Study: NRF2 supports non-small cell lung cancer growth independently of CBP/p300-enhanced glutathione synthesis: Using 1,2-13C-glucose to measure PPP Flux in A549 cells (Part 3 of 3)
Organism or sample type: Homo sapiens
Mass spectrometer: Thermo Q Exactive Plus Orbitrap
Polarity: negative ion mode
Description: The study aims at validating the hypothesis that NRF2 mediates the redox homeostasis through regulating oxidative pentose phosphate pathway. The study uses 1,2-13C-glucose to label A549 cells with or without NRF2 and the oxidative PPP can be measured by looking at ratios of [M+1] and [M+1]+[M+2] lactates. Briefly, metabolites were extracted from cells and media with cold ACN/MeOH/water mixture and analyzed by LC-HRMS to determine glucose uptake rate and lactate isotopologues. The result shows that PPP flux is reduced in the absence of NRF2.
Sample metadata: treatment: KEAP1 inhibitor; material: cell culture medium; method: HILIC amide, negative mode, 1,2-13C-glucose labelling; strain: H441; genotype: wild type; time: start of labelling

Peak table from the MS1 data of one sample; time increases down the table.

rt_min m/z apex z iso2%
5.49 135.944 8.7e5 - -
5.49 125.899 2.5e5 - -
5.49 217.011 1.5e5 - -
5.49 295.920 1.1e5 - -
5.50 99.924 1.4e5 - -
5.51 129.055 3.6e5 - -
5.51 116.968 8.7e4 - -
5.51 217.107 7.6e4 - -
5.52 62.003 2.6e5 - -
5.52 155.063 9.5e4 - -
5.52 216.992 8.3e4 - -
5.52 116.923 7.6e4 - -
5.53 116.933 4.3e5 - -
5.53 217.011 1.4e5 - -
5.53 279.000 1.0e5 - -
5.54 135.944 8.5e5 - -
5.54 125.899 2.5e5 - -
5.54 218.963 7.0e4 - -
5.55 76.969 1.1e5 - -
5.55 120.021 1.6e5 - -
5.56 116.933 4.3e5 - -
5.56 248.986 9.7e4 - -
5.56 290.894 8.4e4 - -
5.57 200.023 1.1e5 - -
5.57 376.734 7.2e4 - -
5.57 116.933 4.1e5 - -
5.57 125.899 2.6e5 - -
5.57 362.399 9.0e4 - -
5.58 117.927 1.1e6 - -
5.58 120.021 1.4e5 - -
5.60 248.985 9.0e4 - -
5.60 60.019 2.3e5 - -
5.61 137.026 7.8e4 - -
5.61 217.011 1.3e5 - -
5.62 117.927 1.1e6 - -
5.63 302.055 1.9e5 - -
5.64 117.927 1.1e6 - -
5.64 123.901 7.3e5 - -
5.64 483.588 7.0e4 - -
5.64 125.899 3.0e5 - -
5.64 288.291 8.1e4 - -
5.65 120.021 1.2e5 - -
5.65 248.987 8.9e4 - -
5.66 125.899 2.3e5 - -
5.66 155.064 8.2e4 - -
5.66 116.969 7.1e4 - -
5.67 123.901 6.8e5 - -
5.69 125.899 2.3e5 - -
5.69 388.562 9.4e4 - -
5.69 94.979 1.2e6 - -
5.70 123.901 7.1e5 - -
5.70 116.968 7.0e4 - -
5.71 117.927 1.0e6 - -
5.71 116.933 4.5e5 - -
5.71 374.992 3.2e5 - -
5.71 125.899 2.6e5 - -
5.71 217.011 1.4e5 - -
5.71 155.063 9.3e4 - -
5.73 305.023 7.1e4 - -
5.73 116.933 4.5e5 - -
5.73 137.026 1.0e5 - -
5.74 123.901 7.6e5 - -
5.75 117.927 9.7e5 - -
5.75 339.327 7.8e4 - -
5.76 135.944 6.0e5 - -
5.78 123.901 7.6e5 - -
5.78 116.933 4.2e5 - -
5.78 496.161 9.5e4 - -
5.80 116.933 4.2e5 - -
5.80 155.005 1.7e5 - -
5.80 369.097 1.4e5 - -
5.80 217.011 1.2e5 - -
5.80 155.008 8.0e4 - -
5.82 60.019 2.5e5 - -
5.82 116.933 4.2e5 - -
5.84 155.007 1.1e5 - -
5.84 154.995 8.7e4 - -
5.84 102.055 7.2e4 - -
5.84 425.123 3.0e5 - -
5.85 123.901 8.1e5 - -
5.85 327.086 1.4e5 - -
5.85 267.036 9.4e4 - -
5.85 154.940 7.4e4 - -
5.85 399.126 7.1e4 - -
5.85 217.106 7.0e4 - -
5.86 155.063 9.1e4 - -
5.87 248.987 7.7e4 - -
5.88 127.896 1.5e5 - -
5.89 123.901 8.8e5 - -
5.89 469.161 1.4e5 - -
5.89 94.979 1.1e6 - -
5.89 154.995 8.1e4 - -
5.90 125.899 3.3e5 - -
5.90 267.054 1.1e5 - -
5.90 309.101 1.1e5 - -
5.90 242.103 8.1e4 - -
5.90 398.124 4.2e5 - -
5.90 173.103 2.3e5 - -
5.90 154.938 9.9e4 - -
5.90 144.066 8.1e4 - -
5.91 147.011 5.1e5 - -
5.91 186.076 1.4e5 - -
5.91 327.003 1.0e5 - -
5.91 226.985 7.6e4 - -
5.91 309.171 7.2e4 - -
5.91 184.993 8.4e4 - -
5.92 224.989 4.5e5 - -
5.92 250.025 7.8e4 - -
5.93 217.011 1.5e5 - -
5.93 169.877 1.5e5 - -
5.93 175.042 7.1e4 - -
5.94 227.092 7.2e4 - -
5.95 60.031 1.5e5 - -
5.95 155.064 8.5e4 - -
5.95 60.019 2.2e5 - -
5.96 116.933 4.2e5 - -
5.96 217.011 1.3e5 - -
5.97 154.939 9.2e4 - -
5.97 239.201 7.0e4 - -
5.97 155.007 1.1e5 - -
5.99 116.933 4.4e5 - -
6.00 117.927 8.7e5 - -
6.00 154.940 7.1e4 - -
6.00 217.011 1.2e5 - -
6.02 125.899 2.5e5 - -
6.02 155.063 9.7e4 - -
6.02 268.130 7.2e4 - -
6.03 60.031 1.7e5 - -
6.03 116.968 7.3e4 - -
6.03 117.927 9.9e5 - -
6.03 135.944 7.9e5 - -
6.03 60.019 1.9e5 - -
6.03 169.876 1.5e5 - -
6.03 383.066 1.4e5 - -
6.03 243.368 1.0e5 - -
6.03 511.425 1.0e5 - -
6.04 384.389 7.7e4 - -
6.05 117.927 1.1e6 - -
6.05 155.007 1.1e5 - -
6.06 154.938 9.8e4 - -
6.07 123.901 6.6e5 - -
6.07 383.317 1.3e5 - -
6.07 146.907 9.5e4 - -
6.07 364.562 8.5e4 - -
6.08 356.049 7.1e4 - -
6.08 116.933 4.3e5 - -
6.09 217.011 1.3e5 - -
6.09 117.927 1.2e6 - -
6.10 135.944 9.8e5 1 -
6.10 125.899 2.4e5 - -
6.10 94.979 1.2e6 - -
6.10 282.795 8.3e4 - -
6.11 383.568 1.2e5 - -
6.11 155.063 9.9e4 - -
6.11 365.054 2.7e5 - -
6.11 116.968 9.1e4 - -
6.12 155.007 1.1e5 - -
6.12 328.046 1.0e5 - -
6.12 248.987 8.4e4 - -
6.13 112.954 3.5e5 - -
6.13 125.899 2.3e5 - -
6.13 511.090 8.5e4 - -
6.13 384.724 7.5e4 - -
6.14 95.980 7.0e4 - -
6.14 118.926 3.4e5 - -
6.15 116.933 4.8e5 - -
6.15 164.011 3.0e5 - -
6.15 154.940 7.4e4 - -
6.15 94.979 1.1e6 - -
6.15 365.556 1.2e5 - -
6.16 132.867 9.1e4 - -
6.18 137.026 9.7e4 - -
6.18 96.968 1.6e6 - -
6.18 63.991 1.7e5 - -
6.18 76.969 1.2e5 - -
6.18 217.011 1.5e5 - -
6.18 288.040 9.9e4 - -
6.18 248.987 7.3e4 - -
6.19 135.944 1.1e6 - -
6.19 155.007 1.1e5 - -
6.19 388.812 8.1e4 - -
6.20 216.992 7.4e4 - -
6.21 175.060 9.0e4 - -
6.21 123.901 6.4e5 - -
6.22 125.899 1.9e5 - -
6.22 329.030 1.8e5 - -
6.23 377.396 2.7e5 3 -
6.23 155.063 8.0e4 - -
6.24 125.899 2.3e5 - -
6.25 142.016 1.5e5 - -
6.25 76.969 1.1e5 - -
6.25 134.046 3.7e5 - -
6.25 288.040 8.9e4 - -
6.26 116.933 4.5e5 - -
6.26 154.938 1.0e5 - -
6.26 117.927 1.3e6 - -
6.26 61.971 2.5e5 - -
6.26 217.011 1.5e5 - -
6.26 243.368 7.9e4 - -
6.27 216.992 7.2e4 - -
6.27 116.933 4.4e5 - -
6.27 125.899 2.4e5 - -
6.27 116.923 7.6e4 - -
6.29 217.106 7.5e4 - -
6.29 154.995 7.2e4 - -
6.31 116.968 8.0e4 - -
6.31 135.944 1.2e6 - -
6.31 125.899 2.4e5 - -
6.31 155.063 1.0e5 - -
6.32 352.858 6.9e4 - -
6.32 76.969 1.2e5 - -
6.32 316.927 6.9e4 - -
6.33 155.007 1.1e5 - -
6.33 125.899 2.0e5 - -
6.33 94.979 1.3e6 - -
6.34 60.019 2.2e5 - -
6.36 116.933 4.2e5 - -
6.36 125.899 2.2e5 - -
6.36 282.545 9.9e4 - -
6.36 117.927 1.2e6 - -
6.36 383.568 8.5e4 - -
6.37 96.968 1.5e6 - -
6.37 134.046 4.4e5 - -
6.37 116.923 7.6e4 - -
6.38 217.106 6.9e4 - -
6.38 377.062 3.0e5 - -
6.39 125.899 2.2e5 - -
6.39 155.063 1.0e5 - -
6.39 282.796 7.6e4 - -
6.40 94.979 1.4e6 - -
6.40 135.944 1.2e6 - -
6.40 155.007 1.2e5 - -
6.40 250.361 6.9e4 - -
6.41 169.876 9.7e4 - -
6.41 163.051 9.4e4 - -
6.42 125.899 2.1e5 - -
6.42 155.007 9.6e4 - -
6.43 135.944 1.2e6 - -
6.44 125.899 2.5e5 - -
6.44 116.886 9.0e4 - -
6.44 252.924 7.9e4 - -
6.45 61.971 2.5e5 - -
6.45 511.090 1.1e5 - -
6.45 137.026 9.8e4 - -
6.45 120.021 1.2e5 - -
6.45 155.007 1.1e5 - -
6.45 253.217 7.2e4 - -
6.47 60.019 2.2e5 - -
6.47 60.014 1.2e5 - -
6.47 384.389 8.2e4 - -
6.48 125.899 2.1e5 - -
6.48 155.064 1.0e5 - -
6.49 117.927 1.3e6 - -
6.49 137.939 5.0e5 - -
6.49 116.933 4.1e5 - -
6.49 288.040 9.9e4 - -
6.49 112.954 2.1e5 - -
6.49 155.007 9.7e4 - -
6.49 116.968 9.3e4 - -
6.49 173.031 6.9e4 - -
6.50 243.033 1.6e5 - -
6.50 76.969 1.2e5 - -
6.50 216.992 7.2e4 - -
6.51 96.968 1.5e6 - -
6.51 61.972 2.3e5 - -
6.51 154.940 8.9e4 - -
6.51 164.512 7.2e4 - -
6.52 125.899 2.0e5 - -
6.52 384.724 6.9e4 - -
6.52 217.011 1.3e5 - -
6.52 383.567 9.4e4 - -
6.54 135.944 1.1e6 - -
6.55 155.063 1.0e5 - -
6.55 96.968 1.5e6 - -
6.55 297.153 9.3e4 - -
6.57 125.899 1.8e5 - -
6.58 217.011 1.2e5 - -
6.58 243.368 1.1e5 - -
6.58 117.927 1.3e6 - -
6.58 96.968 1.4e6 - -
6.58 60.019 2.1e5 - -
6.59 60.001 1.5e5 - -
6.59 60.014 1.1e5 - -
6.59 154.938 1.0e5 - -
6.60 116.933 3.5e5 - -
6.60 125.899 1.6e5 - -
6.61 135.944 1.1e6 - -
6.61 282.795 7.4e4 - -
6.62 116.886 8.7e4 - -
6.62 117.927 1.4e6 - -
6.62 116.923 8.6e4 - -
6.62 216.992 7.0e4 - -
6.62 116.933 3.7e5 - -
6.62 60.019 2.1e5 - -
6.63 76.969 1.0e5 - -
6.63 123.901 5.2e5 - -
6.63 125.899 1.6e5 - -
6.64 137.939 4.6e5 - -
6.65 268.130 7.7e4 - -
6.65 117.927 1.4e6 - -
6.66 377.731 7.7e4 - -
6.66 116.024 7.3e4 - -
6.66 383.066 1.7e5 - -
6.66 217.011 1.3e5 - -
6.66 172.965 7.9e4 - -
6.67 116.968 9.4e4 - -
6.67 135.944 1.2e6 - -
6.67 155.063 1.0e5 - -
6.68 173.031 7.2e4 - -
6.68 96.968 1.4e6 - -
6.69 155.007 1.1e5 - -
6.69 94.979 1.3e6 - -
6.69 125.899 2.2e5 - -
6.69 169.876 8.5e4 - -
6.69 282.795 8.2e4 - -
6.70 155.007 1.2e5 - -
6.70 172.965 7.3e4 - -
6.71 135.944 1.2e6 - -
6.71 154.939 1.1e5 - -
6.71 137.026 8.2e4 - -
6.71 116.923 8.3e4 - -
6.71 172.883 8.1e4 - -
6.74 94.979 1.2e6 - -
6.75 125.899 1.8e5 - -
6.76 172.949 7.7e4 - -
6.76 118.926 3.6e5 - -
6.77 377.731 8.1e4 - -
6.79 125.899 1.5e5 - -
6.79 173.031 7.8e4 - -
6.79 199.097 7.1e4 - -
6.81 94.979 1.2e6 1 -
6.81 125.899 2.1e5 - -
6.81 217.011 1.6e5 - -
6.81 76.969 1.2e5 - -
6.81 116.923 7.5e4 - -
6.82 155.006 1.1e5 - -
6.82 155.063 1.1e5 - -
6.82 116.968 1.1e5 - -
6.82 173.030 7.5e4 - -
6.83 137.026 1.0e5 - -
6.84 135.944 1.2e6 - -
6.84 511.424 8.6e4 - -
6.84 172.949 7.1e4 - -
6.84 60.019 2.2e5 - -
6.85 135.944 1.3e6 - -
6.85 511.091 7.2e4 - -
6.86 94.979 1.3e6 - -
6.86 154.938 1.1e5 - -
6.87 120.015 1.7e5 - -
6.88 60.001 1.4e5 - -
6.88 116.886 1.0e5 - -
6.88 94.979 1.3e6 - -
6.88 137.026 7.3e4 - -
6.90 172.884 8.4e4 - -
6.90 383.066 1.5e5 - -
6.90 76.968 1.3e5 - -
6.91 94.979 1.4e6 - -
6.91 309.171 7.6e4 - -
6.91 129.055 3.7e5 - -
6.91 99.924 1.4e5 - -
6.91 172.965 9.0e4 - -
6.92 155.063 1.2e5 - -
6.92 132.953 7.3e4 - -
6.93 117.927 1.5e6 - -
6.93 62.003 2.4e5 - -
6.94 175.060 7.4e4 - -
6.94 172.964 8.4e4 - -
6.94 183.102 7.1e4 - -
6.96 94.979 1.5e6 - -
6.96 217.011 1.3e5 - -
6.97 76.969 1.3e5 - -
6.97 377.731 1.2e5 - -
6.97 154.940 9.5e4 - -
6.97 116.888 8.4e4 - -
6.98 116.933 3.7e5 - -
6.98 125.899 1.9e5 - -
6.98 116.968 1.1e5 - -
6.98 155.007 1.2e5 - -
6.99 135.944 1.4e6 - -
6.99 172.964 8.7e4 - -
6.99 137.939 5.8e5 - -
6.99 172.949 9.3e4 - -
7.00 116.923 8.9e4 - -
7.00 173.030 8.4e4 - -
7.00 366.886 6.9e4 - -
7.01 217.011 1.4e5 - -
7.02 125.899 1.7e5 - -
7.03 120.021 7.6e4 - -
7.03 109.039 8.3e4 - -
7.03 136.990 5.6e5 - -
7.03 76.969 1.6e5 - -
7.03 383.066 8.3e4 - -
7.03 268.094 7.6e4 - -
7.04 123.901 5.0e5 - -
7.04 172.965 9.5e4 - -
7.04 342.925 7.7e4 - -
7.05 125.899 1.9e5 - -
7.05 169.876 9.0e4 - -
7.05 339.327 7.2e4 - -
7.06 172.949 8.5e4 - -
